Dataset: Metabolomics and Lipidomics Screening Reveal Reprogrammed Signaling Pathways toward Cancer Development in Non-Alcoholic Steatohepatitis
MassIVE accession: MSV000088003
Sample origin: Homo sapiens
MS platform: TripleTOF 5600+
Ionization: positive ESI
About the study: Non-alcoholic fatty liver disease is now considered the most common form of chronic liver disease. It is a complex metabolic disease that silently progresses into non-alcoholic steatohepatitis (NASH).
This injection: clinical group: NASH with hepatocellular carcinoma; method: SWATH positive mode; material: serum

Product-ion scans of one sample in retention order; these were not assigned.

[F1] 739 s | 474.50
{"peak_list": [[445.1228,1.00],[341.0210,0.76],[429.0885,0.68],[203.0002,0.50],[301.0400,0.49],[463.2663,0.45],[457.1864,0.36],[464.2989,0.36],[446.1205,0.33],[221.0822,0.31],[295.1056,0.30],[453.2332,0.28],[447.1169,0.27],[459.1921,0.27],[432.3097,0.25],[430.0940,0.25],[369.1196,0.21],[470.2818,0.20]]}

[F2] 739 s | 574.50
{"peak_list": [[357.2788,1.00],[343.2609,0.36],[358.2812,0.35],[555.2902,0.18],[553.2461,0.12],[344.2653,0.12],[519.2929,0.11],[533.3156,0.10],[572.3323,0.08],[329.2422,0.08],[557.3949,0.07],[559.2629,0.07],[557.2431,0.07],[377.2022,0.07],[520.2958,0.07],[339.2654,0.07],[534.3178,0.07],[353.2386,0.07]]}

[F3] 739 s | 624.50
{"peak_list": [[432.3101,1.00],[414.2996,0.84],[450.3219,0.80],[607.2892,0.54],[608.3259,0.44],[610.1844,0.40],[433.3149,0.36],[415.3044,0.30],[451.3215,0.25],[355.0697,0.25],[611.1819,0.21],[609.3269,0.20],[472.3013,0.18],[612.1861,0.16],[339.2662,0.14],[602.3525,0.14],[590.3319,0.12],[605.2949,0.11]]}

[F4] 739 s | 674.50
{"peak_list": [[664.3126,1.00],[665.3171,0.46],[666.3160,0.26],[667.3328,0.18],[488.2730,0.13],[653.3321,0.12],[655.3083,0.08],[651.3246,0.07],[669.3168,0.07],[489.2881,0.07],[668.3293,0.06],[663.2614,0.06],[660.4175,0.05],[657.2330,0.05],[429.0895,0.05],[671.3068,0.04]]}

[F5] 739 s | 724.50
{"peak_list": [[702.2732,1.00],[704.4333,0.38],[703.2685,0.35],[704.2765,0.34],[721.2413,0.33],[713.4093,0.29],[709.3592,0.27],[705.2917,0.27],[715.3337,0.26],[701.3091,0.23],[721.3527,0.22],[711.3596,0.21],[714.3442,0.20],[705.2207,0.19],[718.4142,0.18],[720.3480,0.15],[705.4463,0.15],[499.1056,0.15]]}

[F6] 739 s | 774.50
{"peak_list": [[769.3921,1.00],[768.4146,0.42],[758.2222,0.40],[759.2372,0.39],[762.4395,0.38],[756.3687,0.36],[755.3865,0.36],[771.9464,0.34],[770.4054,0.32],[763.3817,0.32],[760.3958,0.29],[772.3745,0.29],[760.2145,0.29],[751.3820,0.27],[758.4617,0.27],[754.4008,0.25],[753.2609,0.24],[731.7008,0.23]]}

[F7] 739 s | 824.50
{"peak_list": [[813.4124,1.00],[818.7189,0.71],[814.4235,0.36],[822.4292,0.33],[810.4155,0.31],[815.4378,0.27],[809.3799,0.27],[813.2929,0.26],[805.3150,0.25],[801.4288,0.25],[806.4122,0.23],[814.1183,0.22],[814.5139,0.22],[814.7104,0.21],[731.6839,0.21],[799.1683,0.21],[812.1580,0.21],[820.4362,0.20]]}

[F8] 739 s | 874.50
{"peak_list": [[857.4497,1.00],[858.4580,0.40],[855.2518,0.23],[861.4490,0.23],[860.7191,0.23],[857.3224,0.22],[853.4548,0.21],[864.7373,0.21],[856.6600,0.20],[859.4649,0.20],[851.4474,0.19],[855.4562,0.19],[859.3784,0.19],[871.4888,0.18],[864.3817,0.18],[860.1849,0.17],[852.9366,0.17],[854.4255,0.17]]}

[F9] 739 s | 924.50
{"peak_list": [[915.4308,1.00],[916.5426,0.57],[922.0461,0.54],[920.5562,0.52],[903.4678,0.50],[911.2668,0.47],[921.5297,0.46],[905.4681,0.45],[902.4745,0.43],[911.3867,0.42],[916.1815,0.41],[912.8079,0.41],[906.4723,0.40],[916.4556,0.39],[916.6880,0.38],[915.2795,0.38],[918.1885,0.36],[908.0555,0.36]]}

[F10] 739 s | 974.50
{"peak_list": [[964.5618,1.00],[971.0690,0.80],[942.8592,0.75],[965.8166,0.73],[971.5412,0.70],[955.5315,0.70],[971.8228,0.68],[970.5097,0.67],[963.4959,0.62],[956.5295,0.61],[949.8204,0.59],[964.1263,0.58],[971.4116,0.53],[969.3683,0.53],[953.5335,0.53],[951.4987,0.53],[953.4526,0.53],[954.5574,0.53]]}

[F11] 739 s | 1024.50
{"peak_list": [[1012.5095,1.00],[1000.5347,0.92],[1013.4125,0.83],[1010.5238,0.75],[1017.7823,0.73],[1014.8320,0.72],[1021.2938,0.71],[1022.3870,0.69],[1020.5165,0.66],[1011.8550,0.66],[1015.0633,0.65],[1011.9793,0.62],[1014.2791,0.62],[1006.3345,0.62],[1017.9943,0.60],[1015.8575,0.60],[996.3900,0.59],[1014.5126,0.58]]}

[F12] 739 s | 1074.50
{"peak_list": [[1052.5276,1.00],[1059.5472,0.78],[1059.3123,0.76],[1057.9655,0.73],[1051.7358,0.65],[1052.3390,0.56],[1053.8350,0.54],[1059.1057,0.54],[1063.2791,0.52],[1057.5015,0.52],[1063.5713,0.51],[1051.4622,0.51],[1059.7744,0.49],[1057.0968,0.49],[1066.5616,0.48],[1068.3647,0.47],[657.2460,0.43],[1061.4393,0.42]]}

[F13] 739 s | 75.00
{"peak_list": [[59.0483,1.00],[69.0447,0.26],[61.0377,0.16],[72.0802,0.14],[70.0644,0.13],[60.0434,0.12],[53.0362,0.11],[53.0023,0.08],[52.0218,0.08],[56.0480,0.08],[61.0249,0.06],[60.0789,0.06],[57.0512,0.05],[72.0435,0.05]]}

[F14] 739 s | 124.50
{"peak_list": [[118.0862,1.00],[58.0661,0.60],[73.0648,0.43],[59.0493,0.37],[122.0980,0.25],[65.0394,0.23],[72.0801,0.21],[121.0282,0.21],[115.0590,0.20],[93.0606,0.16],[114.0907,0.16],[109.0108,0.14],[59.0723,0.13],[107.0630,0.13],[119.0862,0.11],[119.0378,0.11],[100.0758,0.10],[55.0558,0.10]]}

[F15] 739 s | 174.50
{"peak_list": [[149.0237,1.00],[163.0399,0.61],[135.0428,0.50],[73.0650,0.47],[135.1032,0.44],[162.1135,0.44],[159.1017,0.43],[149.1187,0.43],[77.0384,0.39],[163.1295,0.32],[121.0281,0.31],[150.0288,0.31],[59.0483,0.30],[132.0842,0.29],[151.0800,0.29],[133.0617,0.27],[157.0986,0.26],[171.1479,0.26]]}

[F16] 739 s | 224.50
{"peak_list": [[205.1590,1.00],[149.0244,0.82],[208.1682,0.81],[180.1758,0.42],[220.1853,0.39],[165.0562,0.31],[185.1178,0.30],[95.0837,0.30],[163.1452,0.29],[213.1469,0.27],[177.1315,0.26],[209.1697,0.25],[69.0688,0.25],[93.0695,0.24],[55.0534,0.23],[159.0667,0.22],[129.0677,0.22],[145.1016,0.21]]}

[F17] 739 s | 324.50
{"peak_list": [[314.2324,1.00],[315.1324,0.32],[315.2394,0.25],[85.0262,0.21],[277.2189,0.17],[306.2610,0.17],[295.2231,0.16],[314.1531,0.16],[199.1694,0.15],[241.0983,0.14],[311.2246,0.14],[255.1132,0.14],[301.1378,0.14],[279.1267,0.13],[227.1167,0.13],[196.1346,0.12],[316.2604,0.12],[283.1071,0.12]]}

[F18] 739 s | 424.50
{"peak_list": [[414.3023,1.00],[413.1306,0.74],[411.2250,0.31],[409.1928,0.30],[415.3067,0.22],[405.2585,0.22],[419.2394,0.22],[401.1469,0.19],[421.2592,0.19],[339.2654,0.19],[412.2919,0.19],[414.1343,0.18],[417.1738,0.17],[407.1838,0.17],[387.2652,0.16],[369.2460,0.16],[388.2550,0.15],[385.2633,0.15]]}

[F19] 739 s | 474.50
{"peak_list": [[445.1214,1.00],[341.0185,0.98],[429.0852,0.71],[301.0368,0.56],[446.1227,0.53],[221.0840,0.45],[463.2672,0.45],[464.2754,0.45],[203.0010,0.44],[453.2236,0.42],[459.1861,0.35],[342.0197,0.31],[271.0244,0.31],[468.2555,0.30],[457.1924,0.30],[430.2989,0.29],[412.2868,0.28],[464.1500,0.26]]}

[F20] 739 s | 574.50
{"peak_list": [[357.2783,1.00],[343.2652,0.46],[358.2836,0.36],[553.2446,0.13],[519.2962,0.12],[339.2675,0.12],[344.2660,0.12],[537.3118,0.10],[572.3384,0.10],[375.2926,0.09],[329.2484,0.08],[359.2816,0.07],[325.2496,0.07],[301.0383,0.07],[464.2890,0.07],[551.2072,0.06],[501.2888,0.06],[555.3183,0.06]]}

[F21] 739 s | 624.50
{"peak_list": [[432.3130,1.00],[450.3241,0.87],[414.3023,0.84],[607.2935,0.50],[610.1912,0.40],[608.3328,0.40],[433.3126,0.36],[415.3033,0.30],[611.1902,0.27],[451.3250,0.25],[355.0689,0.25],[612.1876,0.25],[609.2975,0.21],[472.3050,0.15],[590.3336,0.13],[339.2687,0.10],[221.0858,0.08],[612.3289,0.08]]}

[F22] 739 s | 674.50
{"peak_list": [[664.3119,1.00],[665.3175,0.45],[666.3171,0.28],[667.3303,0.19],[488.2787,0.15],[651.2990,0.14],[653.3222,0.09],[489.2904,0.07],[660.4128,0.06],[429.0923,0.06],[668.3434,0.06],[655.3051,0.06],[650.3459,0.05],[661.3766,0.05],[652.3569,0.05],[670.3431,0.05],[669.3585,0.05],[654.3240,0.05]]}

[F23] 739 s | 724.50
{"peak_list": [[702.2581,1.00],[704.4333,0.39],[703.2776,0.36],[701.3801,0.32],[708.2752,0.31],[704.2756,0.30],[703.2218,0.28],[705.4377,0.28],[721.3542,0.27],[705.3116,0.24],[710.1662,0.23],[715.3729,0.22],[721.2112,0.21],[709.3048,0.21],[711.3739,0.19],[706.3773,0.18],[722.2115,0.18],[716.4144,0.18]]}

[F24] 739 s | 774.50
{"peak_list": [[769.3876,1.00],[757.3542,0.54],[753.4125,0.53],[731.6854,0.37],[755.3738,0.36],[758.3599,0.35],[760.2145,0.32],[758.2209,0.32],[770.3814,0.30],[751.3478,0.28],[771.3591,0.27],[756.3848,0.26],[760.4532,0.26],[763.3030,0.25],[760.8890,0.25],[762.9106,0.25],[159.0913,0.24],[721.1566,0.24]]}

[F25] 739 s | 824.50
{"peak_list": [[813.4265,1.00],[818.7187,0.51],[814.4507,0.32],[810.4134,0.29],[815.4455,0.28],[817.3693,0.28],[812.1808,0.26],[801.4293,0.25],[809.2781,0.23],[817.4467,0.22],[816.4449,0.21],[820.1215,0.21],[815.3669,0.21],[819.7419,0.20],[821.3226,0.19],[802.4596,0.19],[821.4421,0.19],[803.9303,0.18]]}

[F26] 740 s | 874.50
{"peak_list": [[857.4501,1.00],[859.4560,0.37],[858.4332,0.37],[858.6974,0.26],[871.4420,0.26],[853.4271,0.25],[858.4841,0.23],[862.4815,0.22],[861.4657,0.22],[856.4164,0.22],[872.4648,0.19],[857.2254,0.19],[852.4254,0.18],[874.4965,0.17],[868.4652,0.17],[869.3868,0.16],[860.3986,0.16],[861.7460,0.16]]}

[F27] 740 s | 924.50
{"peak_list": [[921.5002,1.00],[913.9506,0.92],[916.5813,0.92],[920.5620,0.88],[917.4004,0.88],[919.5149,0.86],[922.0369,0.83],[919.1470,0.77],[922.2461,0.76],[915.4738,0.73],[902.6367,0.72],[668.3331,0.72],[905.1818,0.71],[914.7324,0.65],[914.0965,0.61],[918.3311,0.61],[913.2507,0.61],[911.4602,0.59]]}

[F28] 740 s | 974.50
{"peak_list": [[965.5060,1.00],[956.5283,0.91],[963.5156,0.90],[957.5296,0.78],[971.8164,0.75],[971.5341,0.70],[965.0201,0.70],[971.2597,0.69],[972.1083,0.67],[951.2958,0.65],[972.7520,0.64],[971.3905,0.62],[959.5021,0.60],[969.3671,0.57],[963.8091,0.53],[953.8077,0.53],[951.1607,0.53],[962.9579,0.52]]}

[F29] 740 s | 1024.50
{"peak_list": [[1019.0174,1.00],[1015.5163,0.85],[1006.5673,0.75],[1009.3713,0.74],[1008.6111,0.72],[1005.4556,0.72],[1013.4331,0.71],[1003.5195,0.71],[1020.5082,0.66],[1000.5351,0.66],[1016.4137,0.65],[1011.8613,0.63],[1022.4016,0.61],[1017.6778,0.59],[1012.1601,0.59],[1020.9825,0.58],[1018.7132,0.56],[1015.2783,0.55]]}

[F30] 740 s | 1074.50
{"peak_list": [[1060.4348,1.00],[1056.2806,0.89],[1053.7341,0.75],[1069.4573,0.70],[1051.6696,0.66],[1052.6703,0.65],[1067.5439,0.63],[1067.9105,0.61],[1071.3876,0.60],[1055.6324,0.59],[1069.9680,0.58],[1055.1904,0.58],[1057.9849,0.58],[1069.0131,0.56],[1071.0751,0.56],[1053.3379,0.56],[1063.0641,0.56],[1058.3638,0.54]]}
